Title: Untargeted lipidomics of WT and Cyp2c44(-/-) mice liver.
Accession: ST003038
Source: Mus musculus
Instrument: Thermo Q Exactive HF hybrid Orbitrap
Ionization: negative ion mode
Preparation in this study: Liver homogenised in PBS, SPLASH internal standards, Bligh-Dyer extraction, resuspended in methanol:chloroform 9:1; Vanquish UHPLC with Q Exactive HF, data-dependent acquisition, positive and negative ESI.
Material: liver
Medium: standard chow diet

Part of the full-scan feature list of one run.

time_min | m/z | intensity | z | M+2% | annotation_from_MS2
0.27 | 281.249 | 1.5e7 | - | - |
0.27 | 256.236 | 4.1e6 | - | - |
0.27 | 253.218 | 3.4e6 | 1 | - |
0.27 | 301.239 | 2.7e6 | - | - | C17H33O4-
0.27 | 280.236 | 2.5e6 | - | - |
0.27 | 327.255 | 1.6e6 | 1 | - | C19H35O4-
0.32 | 282.252 | 2.8e6 | - | - |
0.32 | 269.212 | 2.0e6 | 1 | - | C16H29O3-
0.32 | 297.244 | 1.8e6 | - | - | C18H33O3-
0.32 | 227.129 | 1.7e6 | 1 | - | C12H19O4-
0.32 | 295.228 | 1.5e6 | - | - | C18H31O3-
0.42 | 255.233 | 2.3e7 | - | - |
0.42 | 283.264 | 4.5e6 | 1 | - |
0.42 | 286.215 | 2.7e6 | - | - |
0.42 | 221.118 | 2.5e6 | 1 | - | C13H17O3-
0.42 | 223.134 | 2.5e6 | 1 | - |
0.42 | 212.075 | 2.4e6 | - | - |
0.42 | 209.119 | 1.8e6 | - | - |
1.32 | 656.885 | 1.2e7 | 1 | 4 |
1.32 | 724.873 | 8.5e6 | 1 | 4 |
1.32 | 792.861 | 6.0e6 | 1 | 5 |
1.32 | 860.848 | 3.5e6 | 1 | 7 |
1.32 | 646.856 | 2.4e6 | 1 | 31 |
1.32 | 264.934 | 2.4e6 | 1 | 9 |
1.32 | 714.844 | 1.9e6 | 1 | 33 |
1.32 | 928.836 | 1.6e6 | 1 | - |
1.32 | 782.832 | 1.5e6 | 1 | 30 |
1.34 | 316.948 | 4.0e7 | 1 | 2 |
1.34 | 248.961 | 3.5e7 | 1 | 2 |
1.34 | 384.936 | 3.1e7 | 1 | 3 |
1.34 | 452.923 | 2.7e7 | 1 | 3 |
1.34 | 520.910 | 2.1e7 | 1 | 3 |
1.34 | 588.897 | 1.7e7 | 1 | 4 |
1.34 | 468.897 | 6.6e6 | 1 | 7 |
1.34 | 536.884 | 6.4e6 | 1 | 9 |
1.34 | 400.910 | 5.8e6 | 1 | 7 |
1.34 | 604.871 | 5.7e6 | 1 | 9 |
1.34 | 332.923 | 4.9e6 | 1 | 7 |
1.34 | 672.859 | 4.4e6 | 1 | 11 |
1.34 | 740.847 | 3.9e6 | 1 | 11 |
1.34 | 306.920 | 3.6e6 | 1 | 31 |
1.34 | 374.907 | 3.4e6 | 1 | 32 |
1.34 | 442.894 | 3.2e6 | 1 | 32 |
1.34 | 808.835 | 3.1e6 | 1 | 12 |
1.34 | 510.882 | 2.9e6 | 1 | 31 |
1.34 | 578.869 | 2.7e6 | 1 | 32 |
1.34 | 238.932 | 2.2e6 | - | - |
1.34 | 876.822 | 2.1e6 | 1 | 16 |
1.35 | 267.074 | 1.5e6 | 1 | - | C10H11N4O5-
1.47 | 273.098 | 1.6e6 | - | - |
1.49 | 317.125 | 6.3e6 | 1 | - | C14H21O8-
1.49 | 257.103 | 5.9e6 | 1 | - | C12H17O6-
1.49 | 239.093 | 4.9e6 | 1 | - | C12H15O5-
1.49 | 303.109 | 3.9e6 | 1 | - | C13H19O8-
1.49 | 375.167 | 3.4e6 | 1 | - |
1.49 | 359.172 | 3.4e6 | 1 | - |
1.49 | 331.141 | 3.4e6 | 1 | - | C15H23O8-
1.49 | 373.151 | 3.2e6 | 1 | - |
1.49 | 271.119 | 3.1e6 | 1 | - | C13H19O6-
1.49 | 347.136 | 3.1e6 | 1 | - | C15H23O9-
1.49 | 315.146 | 2.7e6 | 1 | - |
1.49 | 319.140 | 2.5e6 | 1 | - |
1.49 | 329.161 | 2.4e6 | 1 | - |
1.49 | 343.141 | 2.4e6 | 1 | - | C16H23O8-
1.49 | 313.130 | 2.3e6 | 1 | - |
1.49 | 387.167 | 2.2e6 | 1 | - |
1.49 | 289.130 | 2.1e6 | 1 | - | C13H21O7-
1.49 | 301.130 | 2.0e6 | 1 | - |
1.49 | 359.136 | 2.0e6 | 1 | - |
1.49 | 287.114 | 2.0e6 | - | - |
1.49 | 315.110 | 1.9e6 | 1 | - |
1.49 | 329.125 | 1.8e6 | 1 | - |
1.49 | 201.077 | 1.8e6 | - | - | C9H13O5-
1.49 | 333.156 | 1.7e6 | - | - |
1.49 | 227.093 | 1.7e6 | - | - | C11H15O5-
1.49 | 389.147 | 1.6e6 | 1 | - |
1.49 | 377.183 | 1.5e6 | 1 | - |
1.49 | 375.131 | 1.5e6 | - | - |
1.51 | 361.151 | 4.3e6 | 1 | - | C16H25O9-
1.51 | 317.161 | 3.1e6 | 1 | - |
1.51 | 417.178 | 3.1e6 | 1 | - |
1.51 | 345.156 | 2.7e6 | 1 | - | C16H25O8-
1.51 | 431.193 | 2.6e6 | 1 | - | C20H31O10-
1.51 | 389.183 | 2.5e6 | 1 | - | C18H29O9-
1.51 | 403.162 | 2.4e6 | 1 | - |
1.51 | 375.203 | 2.3e6 | 1 | - |
1.51 | 401.183 | 2.1e6 | 1 | - |
1.51 | 514.285 | 2.1e6 | 1 | - |
1.51 | 391.198 | 2.0e6 | 1 | - |
1.51 | 357.156 | 2.0e6 | 1 | - |
1.51 | 373.188 | 2.0e6 | 1 | - |
1.51 | 273.135 | 2.0e6 | 1 | - |
1.51 | 241.108 | 2.0e6 | - | - |
1.51 | 435.188 | 1.9e6 | 1 | - | C19H31O11-
1.51 | 405.178 | 1.7e6 | 1 | - |
1.51 | 461.204 | 1.6e6 | 1 | - | C21H33O11-
1.51 | 391.163 | 1.6e6 | - | - |
1.51 | 415.162 | 1.6e6 | - | - |
1.51 | 415.198 | 1.6e6 | - | - |
1.51 | 387.203 | 1.6e6 | 1 | - |
1.51 | 327.146 | 1.5e6 | 1 | - |
1.51 | 371.172 | 1.5e6 | 1 | - |
1.51 | 447.188 | 1.5e6 | 1 | - |
1.51 | 429.177 | 1.5e6 | 1 | - |
1.53 | 283.119 | 3.1e6 | 1 | - | C14H19O6-
1.53 | 403.198 | 2.9e6 | 1 | - |
1.53 | 433.209 | 2.1e6 | 1 | - |
1.53 | 475.219 | 2.1e6 | 1 | - | C22H35O11-
1.53 | 417.214 | 2.0e6 | 1 | - |
1.53 | 445.209 | 1.9e6 | 1 | - |
1.53 | 477.235 | 1.8e6 | - | - | C22H37O11-
1.53 | 215.093 | 1.8e6 | - | - |
1.53 | 347.172 | 1.7e6 | 1 | - |
1.53 | 459.225 | 1.7e6 | 1 | - | C22H35O10-
1.53 | 461.240 | 1.6e6 | 1 | - |
1.53 | 473.203 | 1.6e6 | 1 | - |
1.53 | 489.235 | 1.6e6 | 1 | - | C23H37O11-
1.54 | 435.224 | 1.5e6 | 1 | - |
1.54 | 361.188 | 1.4e6 | 1 | - |
1.56 | 213.114 | 1.9e7 | 1 | - | C11H17O4-
1.58 | 299.114 | 2.3e6 | - | - | C14H19O7-
1.60 | 347.187 | 1.9e6 | - | - |
1.62 | 419.193 | 3.3e6 | - | - |
1.66 | 275.114 | 2.4e6 | - | - | C12H19O7-
1.66 | 447.224 | 2.2e6 | 1 | - |
1.66 | 431.229 | 1.5e6 | - | - |
1.66 | 201.114 | 1.5e6 | - | - | C10H17O4-
1.68 | 533.314 | 3.4e6 | 1 | 14 |
1.68 | 317.177 | 2.4e6 | - | - | C19H25O4-
1.68 | 505.266 | 1.6e6 | 1 | - |
1.73 | 391.214 | 2.4e6 | 1 | - |
1.75 | 391.163 | 2.2e6 | - | - |
1.75 | 331.193 | 2.2e6 | - | - |
1.75 | 259.119 | 1.6e6 | - | - | C12H19O6-
1.81 | 533.314 | 4.6e6 | 1 | - |
1.83 | 453.287 | 1.0e7 | 1 | - |
1.83 | 221.082 | 1.6e6 | - | - |
1.87 | 499.308 | 2.4e6 | 1 | - |
1.93 | 451.271 | 3.5e6 | - | - | C25H39O7-
1.97 | 501.324 | 2.3e6 | 1 | 7 |
2.03 | 499.308 | 3.2e6 | - | - |
2.03 | 293.177 | 2.2e6 | 1 | - |
2.03 | 453.287 | 1.8e6 | - | - |
2.17 | 255.823 | 2.3e6 | - | - |
2.17 | 257.820 | 2.3e6 | - | - |
2.40 | 239.130 | 2.7e6 | 1 | - | C13H19O4-
2.76 | 361.240 | 2.2e6 | 1 | 3 | FA 22:5;O2, C22H34O4 [M-H]-
3.25 | 483.313 | 2.6e6 | 1 | 8 | C30H43O5-
3.29 | 586.315 | 3.4e6 | 1 | 7 | LPC 20:5, C28H48NO7P [M+HCOO]-
3.29 | 568.269 | 2.3e6 | 1 | 7 | C28H43NO9P-
3.42 | 498.264 | 2.9e6 | 1 | 5 | LPE 20:5, C25H42NO7P [M-H]-
3.43 | 619.289 | 3.3e6 | 1 | 7 | LPI 20:4, C29H49O12P [M-H]-
3.52 | 317.213 | 1.6e6 | 1 | 2 |
3.64 | 498.263 | 1.7e6 | 1 | - | LPE 20:5, C25H42NO7P [M-H]-
3.66 | 343.229 | 7.6e6 | 1 | 3 |
3.68 | 311.143 | 1.6e6 | 1 | 32 |
3.70 | 383.281 | 1.6e6 | 1 | 3 | C22H39O5-
3.80 | 434.238 | 2.3e6 | 1 | 3 |
3.82 | 295.229 | 7.2e6 | 1 | 2 | C18H31O3-
3.82 | 538.316 | 1.8e6 | 1 | 6 |
3.84 | 432.222 | 3.9e6 | 1 | 2 | C24H34NO4S-
3.88 | 343.228 | 6.2e6 | 1 | - |
3.90 | 293.213 | 1.5e6 | 1 | - | C18H29O3-
3.92 | 319.228 | 3.9e6 | 1 | 2 | C20H31O3-
3.92 | 311.224 | 1.8e6 | 1 | 3 | C18H31O4-
3.95 | 612.330 | 1.1e8 | 1 | 8 | LPC 22:6, C30H50NO7P [M+HCOO]-
3.95 | 1179.664 | 3.6e6 | 1 | 26 |
4.01 | 297.244 | 1.9e6 | 1 | - |
4.05 | 386.238 | 9.4e6 | 1 | 4 | C20H36NO4S-
4.09 | 524.278 | 1.8e8 | 1 | 6 |
4.09 | 1049.564 | 7.4e6 | 1 | 22 |
4.13 | 538.315 | 4.2e6 | 1 | 6 |
4.13 | 1067.611 | 3.6e6 | 1 | 20 |
4.13 | 319.228 | 2.6e6 | 1 | 3 | C20H31O3-
4.14 | 588.331 | 7.5e7 | 1 | 7 |
4.16 | 612.330 | 3.7e7 | 1 | 7 |
4.18 | 355.286 | 1.8e6 | 1 | - | C21H39O4-
4.24 | 564.330 | 1.3e8 | 1 | 6 |
4.24 | 1083.664 | 4.0e6 | 1 | 21 |
4.24 | 450.263 | 3.9e6 | 1 | 3 |
4.28 | 1043.611 | 3.6e6 | 1 | 19 |
4.28 | 1019.611 | 2.2e6 | 1 | 20 |
4.30 | 524.278 | 9.5e7 | 1 | 6 |
4.30 | 500.279 | 6.7e7 | 1 | 5 |
4.30 | 1025.565 | 2.4e6 | 1 | 18 |
4.30 | 1049.564 | 1.5e6 | 1 | 21 |
4.36 | 614.346 | 6.1e6 | 1 | 7 | LPC 22:5, C30H52NO7P [M+HCOO]-
4.37 | 588.331 | 2.5e7 | 1 | 7 |
4.39 | 476.279 | 3.2e7 | 1 | 5 |
4.41 | 468.334 | 1.7e6 | 1 | - | C26H46NO6-
4.49 | 526.294 | 7.9e6 | 1 | 5 | LPE 22:5, C27H46NO7P [M-H]-
4.51 | 564.330 | 5.0e7 | 1 | 6 |
4.51 | 500.279 | 3.4e7 | 1 | 5 |
4.55 | 367.286 | 2.3e6 | 1 | - | C22H39O4-
4.57 | 526.315 | 3.1e6 | 1 | 5 |
4.59 | 614.346 | 1.9e6 | 1 | 7 | LPC 22:5, C30H52NO7P [M+HCOO]-
4.65 | 476.279 | 1.9e7 | 1 | 4 |
4.65 | 319.229 | 1.5e6 | 1 | - | FA 20:4;O, C20H32O3 [M-H]-
4.67 | 456.334 | 2.2e6 | 1 | 5 |
4.69 | 343.229 | 5.0e6 | 1 | - |
